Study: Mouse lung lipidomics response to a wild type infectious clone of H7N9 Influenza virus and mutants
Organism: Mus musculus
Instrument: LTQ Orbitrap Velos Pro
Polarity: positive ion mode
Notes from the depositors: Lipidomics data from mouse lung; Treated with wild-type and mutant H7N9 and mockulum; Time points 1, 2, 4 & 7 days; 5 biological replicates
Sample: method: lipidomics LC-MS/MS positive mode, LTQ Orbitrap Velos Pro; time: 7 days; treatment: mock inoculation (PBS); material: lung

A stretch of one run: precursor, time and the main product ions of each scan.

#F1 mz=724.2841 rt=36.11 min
{Mz:364.3070 i:100, Mz:706.5753 i:64, Mz:679.4762 i:42, Mz:705.6121 i:37, Mz:361.2868 i:31, Mz:583.5928 i:31, Mz:365.3366 i:28, Mz:539.4836 i:22, Mz:643.7441 i:17, Mz:625.6829 i:16, Mz:626.5703 i:14, Mz:366.3485 i:13, Mz:360.2657 i:13, Mz:615.6488 i:12, Mz:707.4789 i:12, Mz:650.6448 i:11, Mz:552.4605 i:11, Mz:665.4863 i:11}

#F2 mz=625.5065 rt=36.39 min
{Mz:314.2620 i:100, Mz:313.2846 i:85, Mz:368.3055 i:35, Mz:315.2431 i:29, Mz:239.1857 i:22, Mz:201.1928 i:21, Mz:367.3863 i:20, Mz:171.0730 i:17, Mz:240.1224 i:17, Mz:312.2764 i:16, Mz:161.1111 i:15, Mz:185.1085 i:14, Mz:211.1273 i:13, Mz:199.1621 i:13, Mz:157.0609 i:13, Mz:183.0877 i:12, Mz:142.9991 i:12, Mz:169.0869 i:12}

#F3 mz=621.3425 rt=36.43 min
{Mz:415.1650 i:100, Mz:565.2715 i:30, Mz:224.9818 i:17, Mz:239.0049 i:15, Mz:337.1611 i:15, Mz:229.0349 i:10, Mz:509.1877 i:6, Mz:281.0866 i:5, Mz:161.0279 i:4, Mz:416.1201 i:4, Mz:351.2066 i:4, Mz:295.1467 i:3}

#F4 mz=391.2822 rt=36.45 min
{Mz:279.1066 i:100, Mz:148.9372 i:95, Mz:113.0732 i:32, Mz:167.0038 i:21, Mz:261.1442 i:20, Mz:373.3455 i:7}

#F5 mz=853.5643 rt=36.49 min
{Mz:835.8748 i:100, Mz:668.6591 i:65, Mz:623.5714 i:64, Mz:525.3389 i:58, Mz:699.4683 i:53, Mz:387.2453 i:51, Mz:231.0979 i:47, Mz:287.0042 i:43, Mz:313.2029 i:33, Mz:681.4996 i:27, Mz:385.2228 i:24, Mz:766.4519 i:24, Mz:285.0486 i:23, Mz:808.5576 i:22, Mz:795.6115 i:22, Mz:524.2954 i:21, Mz:539.1409 i:20, Mz:586.5505 i:18}

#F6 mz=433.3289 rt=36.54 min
{Mz:275.0696 i:100, Mz:289.0934 i:99, Mz:141.0841 i:59, Mz:127.0544 i:47, Mz:85.1182 i:26, Mz:307.1673 i:18, Mz:148.9693 i:18, Mz:293.1009 i:12, Mz:99.1116 i:12}

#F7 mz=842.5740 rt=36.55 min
{Mz:625.5452 i:100, Mz:624.5735 i:56, Mz:657.6500 i:26, Mz:623.5115 i:17, Mz:656.6423 i:7, Mz:824.6130 i:5, Mz:313.2767 i:4, Mz:797.5989 i:3}

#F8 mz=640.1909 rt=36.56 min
{Mz:281.0237 i:100, Mz:297.0737 i:87, Mz:595.0875 i:72, Mz:355.1547 i:42, Mz:622.5135 i:18, Mz:299.1667 i:16, Mz:583.4519 i:13, Mz:373.0835 i:13, Mz:371.1656 i:11, Mz:621.5635 i:9, Mz:593.8996 i:7, Mz:455.3764 i:7, Mz:584.4423 i:7, Mz:576.6537 i:6, Mz:623.4600 i:6, Mz:577.5674 i:5, Mz:582.4055 i:4, Mz:579.9650 i:4}

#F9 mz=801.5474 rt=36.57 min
{Mz:219.1020 i:100, Mz:784.5330 i:29, Mz:783.8413 i:10, Mz:728.3536 i:9, Mz:203.0434 i:6, Mz:560.1085 i:4}

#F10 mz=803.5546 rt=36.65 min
{Mz:219.1194 i:100, Mz:786.3783 i:85, Mz:220.0932 i:71, Mz:221.0762 i:18, Mz:730.4994 i:13, Mz:203.0983 i:8, Mz:618.4490 i:6, Mz:784.8396 i:6, Mz:754.5370 i:5, Mz:674.5278 i:4, Mz:204.1694 i:4, Mz:729.3177 i:4, Mz:562.1966 i:4, Mz:617.4121 i:4, Mz:673.7543 i:3}

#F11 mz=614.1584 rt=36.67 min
{Mz:596.9658 i:100, Mz:299.0086 i:24, Mz:297.0748 i:17, Mz:283.0945 i:16, Mz:280.9567 i:14, Mz:357.0948 i:14, Mz:298.1059 i:12, Mz:282.0602 i:10, Mz:595.5790 i:8, Mz:359.0595 i:7, Mz:551.4560 i:6, Mz:356.0829 i:6, Mz:299.9735 i:5, Mz:372.9833 i:5, Mz:375.1004 i:5, Mz:597.6506 i:4, Mz:355.1556 i:3, Mz:301.0311 i:3}

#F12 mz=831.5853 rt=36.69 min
{Mz:219.1340 i:100, Mz:220.0807 i:66, Mz:221.1274 i:13, Mz:637.4839 i:12, Mz:203.1196 i:11, Mz:771.6902 i:6, Mz:786.7292 i:6, Mz:646.6605 i:5, Mz:283.0376 i:5, Mz:204.1629 i:4, Mz:505.4110 i:4, Mz:645.6483 i:4, Mz:812.6035 i:4, Mz:813.7155 i:4, Mz:785.9556 i:3}

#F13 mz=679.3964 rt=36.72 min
{Mz:621.4866 i:100, Mz:661.6023 i:15, Mz:662.5795 i:12, Mz:660.8362 i:4, Mz:634.5540 i:3, Mz:184.0712 i:3}

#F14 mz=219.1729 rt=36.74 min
{Mz:203.1311 i:100, Mz:159.0962 i:46, Mz:201.9986 i:31, Mz:163.2045 i:30, Mz:89.0613 i:24, Mz:201.1336 i:23, Mz:145.1618 i:22, Mz:177.9992 i:18, Mz:110.9974 i:17, Mz:173.0374 i:11, Mz:121.0631 i:10, Mz:135.1717 i:9, Mz:200.1808 i:9, Mz:108.9563 i:8, Mz:158.0878 i:7, Mz:165.0952 i:6, Mz:191.1133 i:4, Mz:203.7836 i:3}

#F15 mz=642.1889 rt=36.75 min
{Mz:593.0428 i:100, Mz:597.2142 i:78, Mz:299.0511 i:76, Mz:281.0622 i:72, Mz:283.0687 i:59, Mz:355.0486 i:51, Mz:297.0253 i:42, Mz:371.2141 i:39, Mz:624.4440 i:27, Mz:445.1046 i:20, Mz:297.9986 i:18, Mz:282.0434 i:17, Mz:357.1872 i:17, Mz:595.9087 i:13, Mz:374.2364 i:12, Mz:607.3352 i:11, Mz:356.3443 i:10, Mz:373.0710 i:10}

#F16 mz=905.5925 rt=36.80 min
{Mz:600.5554 i:100, Mz:645.5314 i:33, Mz:599.5569 i:22, Mz:282.9331 i:6, Mz:765.6351 i:4, Mz:663.4955 i:4}

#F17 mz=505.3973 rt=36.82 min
{Mz:487.4201 i:100, Mz:488.4526 i:81, Mz:460.3629 i:80, Mz:417.1704 i:32, Mz:283.1367 i:25, Mz:489.2245 i:19, Mz:281.1360 i:18, Mz:447.3598 i:18, Mz:445.3018 i:14, Mz:431.3727 i:14, Mz:309.2793 i:11, Mz:442.3456 i:11, Mz:406.4071 i:10, Mz:411.2387 i:10, Mz:469.4138 i:10, Mz:424.2639 i:9, Mz:461.2161 i:8, Mz:195.1008 i:8}

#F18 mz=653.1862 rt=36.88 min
{Mz:447.2827 i:100, Mz:635.5701 i:62, Mz:391.1165 i:31, Mz:590.4847 i:25, Mz:634.6110 i:19, Mz:468.5105 i:18, Mz:597.4050 i:15, Mz:608.5367 i:14, Mz:607.5057 i:13, Mz:577.4618 i:13, Mz:636.4507 i:11, Mz:353.2696 i:11, Mz:589.4996 i:10, Mz:311.3426 i:10, Mz:572.4766 i:9, Mz:595.5228 i:8, Mz:283.2830 i:8, Mz:621.4691 i:7}

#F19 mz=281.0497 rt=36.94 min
{Mz:263.1768 i:100, Mz:221.1716 i:70, Mz:245.2219 i:24, Mz:235.2665 i:11, Mz:205.1985 i:9, Mz:239.1807 i:9, Mz:123.0533 i:8, Mz:264.1587 i:8, Mz:207.1341 i:6, Mz:105.0430 i:6, Mz:143.0484 i:5, Mz:237.2456 i:4, Mz:153.1149 i:4, Mz:262.0763 i:4, Mz:223.1669 i:4, Mz:139.1709 i:3, Mz:253.1923 i:3, Mz:169.1594 i:3}

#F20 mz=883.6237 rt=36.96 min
{Mz:283.0178 i:100, Mz:284.0213 i:32, Mz:100.1117 i:20, Mz:285.0227 i:17, Mz:623.4905 i:15, Mz:313.2719 i:15, Mz:601.5096 i:9, Mz:314.2758 i:6, Mz:367.2599 i:5, Mz:219.1728 i:4, Mz:311.2359 i:4, Mz:95.0852 i:3, Mz:446.1608 i:3, Mz:447.1595 i:3, Mz:600.5054 i:3, Mz:265.0082 i:3}

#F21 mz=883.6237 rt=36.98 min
{Mz:623.5701 i:100, Mz:622.5643 i:18, Mz:621.5822 i:17, Mz:283.0681 i:10, Mz:284.0489 i:6, Mz:601.5697 i:6, Mz:865.6467 i:5, Mz:842.5347 i:5, Mz:313.2581 i:4, Mz:665.3452 i:4, Mz:367.3211 i:4, Mz:285.0672 i:4, Mz:624.6506 i:3, Mz:698.7808 i:3}

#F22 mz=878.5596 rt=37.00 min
{Mz:693.6630 i:100, Mz:791.5509 i:56, Mz:860.6908 i:45, Mz:815.4351 i:40, Mz:861.8534 i:31, Mz:797.6145 i:27, Mz:818.6421 i:25, Mz:609.2979 i:25, Mz:844.7135 i:23, Mz:780.7396 i:21, Mz:819.9650 i:20, Mz:641.5593 i:19, Mz:461.3022 i:18, Mz:605.4387 i:18, Mz:833.6000 i:17, Mz:287.0322 i:16, Mz:820.8456 i:16, Mz:842.7623 i:14}

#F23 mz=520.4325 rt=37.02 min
{Mz:475.2646 i:100, Mz:503.3180 i:83, Mz:502.4028 i:68, Mz:504.1428 i:25, Mz:457.2423 i:24, Mz:439.2711 i:15, Mz:501.5325 i:13, Mz:430.0804 i:12, Mz:462.3763 i:12, Mz:123.0244 i:9, Mz:460.3763 i:8, Mz:511.9483 i:8, Mz:390.3301 i:8, Mz:505.1944 i:7, Mz:401.8727 i:7, Mz:181.0255 i:7, Mz:423.3208 i:7, Mz:459.6546 i:7}

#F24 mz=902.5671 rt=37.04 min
{Mz:286.9565 i:100, Mz:842.5520 i:32, Mz:844.6570 i:15, Mz:884.6569 i:14, Mz:456.3065 i:14, Mz:470.4246 i:12, Mz:639.5845 i:9, Mz:647.3652 i:9, Mz:469.4144 i:8, Mz:455.3175 i:8, Mz:867.8459 i:6, Mz:885.8192 i:6, Mz:287.7920 i:5, Mz:665.1487 i:5, Mz:826.6725 i:4, Mz:883.9930 i:4, Mz:756.6469 i:3, Mz:807.5859 i:3}

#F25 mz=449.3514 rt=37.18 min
{Mz:309.1325 i:100, Mz:308.1592 i:83, Mz:141.0524 i:54, Mz:142.0881 i:50, Mz:313.2371 i:50, Mz:290.1364 i:48, Mz:291.1274 i:45, Mz:431.2588 i:32, Mz:307.1419 i:17, Mz:288.9475 i:14, Mz:99.1156 i:14, Mz:143.1435 i:14, Mz:86.0844 i:12, Mz:404.2413 i:11, Mz:393.2361 i:10, Mz:433.1940 i:7, Mz:154.9932 i:6, Mz:167.9285 i:6}

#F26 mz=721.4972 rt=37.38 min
{Mz:184.0722 i:100, Mz:100.1119 i:14, Mz:185.0768 i:12, Mz:420.6927 i:4, Mz:106.9120 i:4, Mz:388.3347 i:4, Mz:713.7509 i:3, Mz:253.0366 i:3, Mz:287.9627 i:3, Mz:284.0141 i:3, Mz:325.7477 i:3, Mz:334.3899 i:3, Mz:304.2730 i:3}

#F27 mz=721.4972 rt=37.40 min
{Mz:703.5813 i:100, Mz:184.0881 i:72, Mz:549.5488 i:59, Mz:662.4633 i:37, Mz:663.5815 i:36, Mz:622.3661 i:35, Mz:665.4205 i:34, Mz:685.4568 i:32, Mz:595.6287 i:31, Mz:623.5515 i:29, Mz:536.5121 i:27, Mz:575.3455 i:26, Mz:343.1683 i:24, Mz:676.5940 i:23, Mz:661.5880 i:23, Mz:647.7496 i:22, Mz:185.0242 i:21, Mz:704.4740 i:21}

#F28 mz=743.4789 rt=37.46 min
{Mz:571.5470 i:100, Mz:194.9582 i:86, Mz:549.5790 i:70, Mz:589.5460 i:9, Mz:487.2843 i:4}

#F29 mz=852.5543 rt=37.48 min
{Mz:834.7301 i:100, Mz:667.6914 i:75, Mz:794.6121 i:65, Mz:767.6165 i:36, Mz:765.7238 i:23, Mz:793.5122 i:17, Mz:789.5856 i:14, Mz:592.6337 i:13, Mz:792.6204 i:13, Mz:649.8359 i:12, Mz:809.6027 i:11, Mz:835.6694 i:10, Mz:751.5394 i:10, Mz:779.4545 i:9, Mz:543.4885 i:9, Mz:771.8063 i:8, Mz:669.7472 i:8, Mz:662.5497 i:8}

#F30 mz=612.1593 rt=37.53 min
{Mz:355.0679 i:100, Mz:299.0601 i:71, Mz:281.0496 i:56, Mz:223.0624 i:48, Mz:357.0663 i:18, Mz:225.0415 i:13, Mz:285.0085 i:13, Mz:356.0671 i:8, Mz:297.0810 i:8, Mz:221.0832 i:7, Mz:149.0440 i:5, Mz:266.9980 i:4, Mz:287.0044 i:3}
